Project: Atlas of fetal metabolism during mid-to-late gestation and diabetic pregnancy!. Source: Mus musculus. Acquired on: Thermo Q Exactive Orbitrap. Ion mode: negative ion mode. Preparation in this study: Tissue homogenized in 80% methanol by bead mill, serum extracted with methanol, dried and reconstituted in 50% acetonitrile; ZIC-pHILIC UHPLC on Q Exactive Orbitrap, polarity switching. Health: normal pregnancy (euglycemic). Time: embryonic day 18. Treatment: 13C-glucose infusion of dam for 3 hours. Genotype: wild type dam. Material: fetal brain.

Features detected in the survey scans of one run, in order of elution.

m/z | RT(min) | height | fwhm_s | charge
173.078 | 12.73 | 3.3e4 | 27 | -
343.063 | 12.73 | 3.2e4 | 34 | -
211.059 | 12.73 | 2.8e4 | 27 | -
391.179 | 12.73 | 2.5e4 | 20 | -
315.044 | 12.73 | 2.5e4 | 27 | -
362.147 | 12.73 | 2.4e4 | 27 | -
319.048 | 12.73 | 2.2e4 | 30 | -
173.165 | 12.73 | 2.2e4 | 24 | -
319.063 | 12.73 | 2.0e4 | 20 | -
335.026 | 12.73 | 1.9e4 | 34 | -
350.860 | 12.73 | 1.5e4 | 58 | -
485.025 | 12.73 | 1.4e4 | 20 | -
295.042 | 12.73 | 1.4e4 | 24 | -
135.029 | 12.73 | 1.3e4 | 235 | -
407.048 | 12.73 | 1.1e4 | 20 | -
329.071 | 12.73 | 1.1e4 | 17 | -
188.092 | 12.73 | 1.1e4 | 179 | -
117.927 | 12.79 | 9.2e4 | 66 | -
301.050 | 12.79 | 4.7e4 | 30 | -
196.902 | 12.79 | 3.1e4 | 66 | -
290.893 | 12.79 | 2.3e4 | 59 | -
233.924 | 12.79 | 1.8e4 | 74 | -
139.006 | 12.79 | 1.6e4 | 186 | -
381.202 | 12.79 | 1.3e4 | 231 | -
172.932 | 12.79 | 1.2e4 | 24 | -
251.052 | 12.79 | 1.2e4 | 20 | -
145.061 | 12.79 | 1.1e4 | 172 | -
154.946 | 12.85 | 1.3e5 | 172 | -
232.924 | 12.85 | 1.1e5 | 144 | -
173.956 | 12.85 | 1.1e5 | 162 | 1
118.926 | 12.85 | 2.1e4 | 66 | -
234.921 | 12.85 | 1.3e4 | 71 | -
195.050 | 12.85 | 1.1e4 | 77 | -
94.992 | 12.90 | 1.4e5 | 14 | -
94.969 | 12.90 | 2.4e4 | 67 | -
154.061 | 12.90 | 1.8e4 | 66 | -
170.100 | 12.90 | 1.5e4 | 232 | -
198.953 | 12.97 | 5.1e4 | 186 | -
184.935 | 12.97 | 2.0e4 | 45 | -
94.970 | 12.97 | 1.5e4 | 45 | -
173.044 | 12.97 | 1.5e4 | 24 | -
182.942 | 12.97 | 1.1e4 | 21 | -
182.956 | 13.02 | 6.4e4 | 183 | -
118.950 | 13.02 | 4.4e4 | 204 | -
124.006 | 13.02 | 4.1e4 | 137 | -
276.932 | 13.02 | 3.2e4 | 140 | -
136.961 | 13.02 | 2.5e4 | 190 | -
292.891 | 13.02 | 1.4e4 | 77 | -
187.119 | 13.08 | 1.0e5 | 25 | 1
174.954 | 13.08 | 6.9e4 | 165 | -
112.936 | 13.08 | 3.3e4 | 21 | -
310.902 | 13.08 | 2.2e4 | 113 | -
317.873 | 13.08 | 2.0e4 | 21 | -
209.101 | 13.08 | 1.8e4 | 25 | -
286.013 | 13.08 | 1.4e4 | 176 | -
182.898 | 13.14 | 8.3e4 | 31 | -
220.935 | 13.14 | 2.8e4 | 214 | -
94.955 | 13.14 | 2.1e4 | 42 | -
320.895 | 13.14 | 1.8e4 | 120 | -
155.946 | 13.14 | 1.4e4 | 179 | -
172.897 | 13.14 | 1.1e4 | 67 | -
328.058 | 13.19 | 1.5e4 | 182 | -
297.917 | 13.19 | 1.1e4 | 159 | -
449.104 | 13.25 | 1.7e5 | 21 | 1
258.921 | 13.25 | 3.9e4 | 165 | -
298.913 | 13.25 | 3.8e4 | 173 | -
224.048 | 13.25 | 3.6e4 | 21 | -
174.946 | 13.25 | 3.6e4 | 155 | -
471.086 | 13.25 | 3.1e4 | 21 | -
493.068 | 13.25 | 1.4e4 | 18 | -
180.951 | 13.25 | 1.2e4 | 218 | -
192.919 | 13.32 | 2.6e4 | 169 | -
308.057 | 13.32 | 2.4e4 | 158 | -
185.025 | 13.32 | 2.3e4 | 68 | -
178.902 | 13.32 | 1.9e4 | 196 | -
197.957 | 13.32 | 1.3e4 | 158 | -
206.046 | 13.37 | 6.8e4 | 221 | -
132.983 | 13.37 | 3.0e4 | 176 | -
194.939 | 13.37 | 2.9e4 | 187 | -
208.934 | 13.37 | 2.3e4 | 155 | -
152.970 | 13.37 | 1.8e4 | 169 | -
95.004 | 13.37 | 1.8e4 | 68 | -
258.891 | 13.37 | 1.4e4 | 201 | -
275.935 | 13.37 | 1.1e4 | 144 | -
254.981 | 13.37 | 1.1e4 | 42 | -
183.027 | 13.43 | 7.0e4 | 29 | -
136.948 | 13.43 | 3.4e4 | 165 | -
268.071 | 13.43 | 2.7e4 | 183 | -
152.926 | 13.43 | 2.3e4 | 176 | -
142.962 | 13.43 | 2.2e4 | 218 | -
172.975 | 13.43 | 2.0e4 | 187 | -
150.937 | 13.43 | 1.8e4 | 183 | -
196.928 | 13.43 | 1.8e4 | 152 | -
75.993 | 13.43 | 1.3e4 | 204 | -
236.921 | 13.43 | 1.1e4 | 169 | -
182.896 | 13.49 | 6.4e4 | 25 | -
158.943 | 13.49 | 4.6e4 | 225 | -
176.941 | 13.49 | 3.7e4 | 208 | 1
172.916 | 13.49 | 1.9e4 | 190 | -
242.913 | 13.49 | 1.1e4 | 187 | -
140.964 | 13.55 | 1.5e5 | 218 | -
148.961 | 13.55 | 3.1e4 | 183 | -
117.039 | 13.55 | 1.3e4 | 374 | -
182.930 | 13.67 | 3.8e4 | 74 | -
184.895 | 13.67 | 1.7e4 | 54 | -
174.917 | 13.67 | 1.1e4 | 201 | -
158.975 | 13.73 | 2.7e4 | 215 | -
174.940 | 13.73 | 1.5e4 | 173 | -
260.873 | 13.78 | 1.6e5 | 28 | -
282.855 | 13.78 | 4.6e4 | 25 | -
300.853 | 13.78 | 2.3e4 | 25 | -
378.843 | 13.78 | 1.7e4 | 25 | -
276.847 | 13.78 | 1.4e4 | 32 | -
280.860 | 13.78 | 1.4e4 | 32 | -
146.920 | 13.78 | 1.3e4 | 22 | -
358.850 | 13.78 | 1.3e4 | 32 | -
471.961 | 13.78 | 1.2e4 | 18 | -
294.849 | 13.78 | 1.1e4 | 25 | -
183.027 | 13.85 | 6.6e4 | 36 | -
118.941 | 13.85 | 6.1e4 | 32 | -
278.871 | 13.85 | 1.6e4 | 21 | -
138.931 | 13.85 | 1.5e4 | 28 | -
322.847 | 13.85 | 1.5e4 | 25 | -
240.895 | 13.85 | 1.2e4 | 25 | -
316.831 | 13.85 | 1.2e4 | 25 | -
380.832 | 13.85 | 1.1e4 | 32 | -
165.942 | 13.91 | 1.4e4 | 211 | -
313.930 | 13.91 | 1.3e4 | 124 | -
183.030 | 13.96 | 7.3e4 | 112 | -
406.902 | 14.03 | 1.4e5 | 145 | 1
158.924 | 14.03 | 1.2e5 | 29 | -
358.837 | 14.03 | 3.3e4 | 32 | -
325.184 | 14.03 | 2.0e4 | 245 | -
186.903 | 14.03 | 1.4e4 | 21 | -
340.839 | 14.08 | 1.2e5 | 25 | -
362.821 | 14.08 | 3.0e4 | 32 | -
178.914 | 14.08 | 3.0e4 | 25 | -
380.819 | 14.08 | 1.7e4 | 32 | -
320.862 | 14.08 | 1.3e4 | 25 | -
484.879 | 14.14 | 1.5e4 | 75 | -
384.803 | 14.14 | 1.3e4 | 22 | -
235.953 | 14.21 | 5.7e4 | 113 | -
184.986 | 14.21 | 2.7e4 | 32 | -
297.152 | 14.44 | 1.2e4 | 235 | -
182.944 | 14.44 | 1.2e4 | 74 | -
250.036 | 14.50 | 6.0e4 | 218 | -
168.948 | 14.50 | 1.3e4 | 176 | -
123.945 | 14.50 | 1.3e4 | 25 | -
182.938 | 14.56 | 7.4e4 | 18 | -
330.921 | 14.56 | 1.7e4 | 156 | -
398.824 | 14.62 | 7.1e4 | 25 | -
209.892 | 14.62 | 2.2e4 | 25 | -
156.939 | 14.62 | 1.8e4 | 190 | -
420.806 | 14.62 | 1.5e4 | 25 | -
305.994 | 14.62 | 1.5e4 | 176 | -
198.908 | 14.62 | 1.4e4 | 21 | -
76.990 | 14.62 | 1.4e4 | 327 | -
316.882 | 14.62 | 1.3e4 | 99 | -
182.936 | 14.68 | 8.7e4 | 96 | -
134.960 | 14.74 | 5.5e4 | 234 | -
392.863 | 14.74 | 3.3e4 | 156 | 1
214.933 | 14.74 | 2.1e4 | 187 | -
94.969 | 14.74 | 1.9e4 | 46 | -
414.844 | 14.80 | 3.1e4 | 130 | -
270.893 | 14.80 | 1.2e4 | 123 | -
94.982 | 14.80 | 1.1e4 | 64 | -
156.942 | 14.85 | 1.9e5 | 215 | -
328.924 | 14.85 | 1.9e5 | 163 | -
182.991 | 14.85 | 7.9e4 | 53 | -
184.988 | 14.85 | 2.8e4 | 46 | -
190.918 | 14.85 | 1.7e4 | 180 | -
182.976 | 14.92 | 1.8e4 | 161 | -
388.853 | 14.92 | 1.3e4 | 152 | -
290.017 | 14.97 | 1.5e4 | 187 | -
350.894 | 14.97 | 1.4e4 | 152 | -
156.954 | 14.97 | 1.2e4 | 170 | -
183.030 | 15.03 | 7.3e4 | 32 | -
188.953 | 15.03 | 2.1e4 | 180 | -
372.876 | 15.03 | 2.0e4 | 145 | -
182.894 | 15.03 | 1.9e4 | 17 | -
95.004 | 15.03 | 1.8e4 | 134 | -
252.943 | 15.03 | 1.8e4 | 181 | -
152.982 | 15.03 | 1.7e4 | 166 | -
272.916 | 15.03 | 1.6e4 | 56 | -
312.910 | 15.03 | 1.4e4 | 85 | -
94.955 | 15.03 | 1.3e4 | 39 | -
372.914 | 15.03 | 1.2e4 | 145 | -
280.905 | 15.09 | 2.7e4 | 205 | -
182.981 | 15.09 | 1.4e4 | 46 | -
232.936 | 15.09 | 1.2e4 | 148 | -
182.988 | 15.15 | 7.4e4 | 41 | -
251.947 | 15.15 | 2.3e4 | 163 | -
184.952 | 15.15 | 1.9e4 | 85 | -
256.890 | 15.15 | 1.8e4 | 191 | -
348.861 | 15.15 | 1.4e4 | 142 | -
182.935 | 15.21 | 8.6e4 | 21 | -
329.924 | 15.21 | 3.0e4 | 163 | -
212.950 | 15.21 | 1.6e4 | 131 | -
276.926 | 15.21 | 1.2e4 | 102 | -
172.969 | 15.32 | 1.9e5 | 180 | -
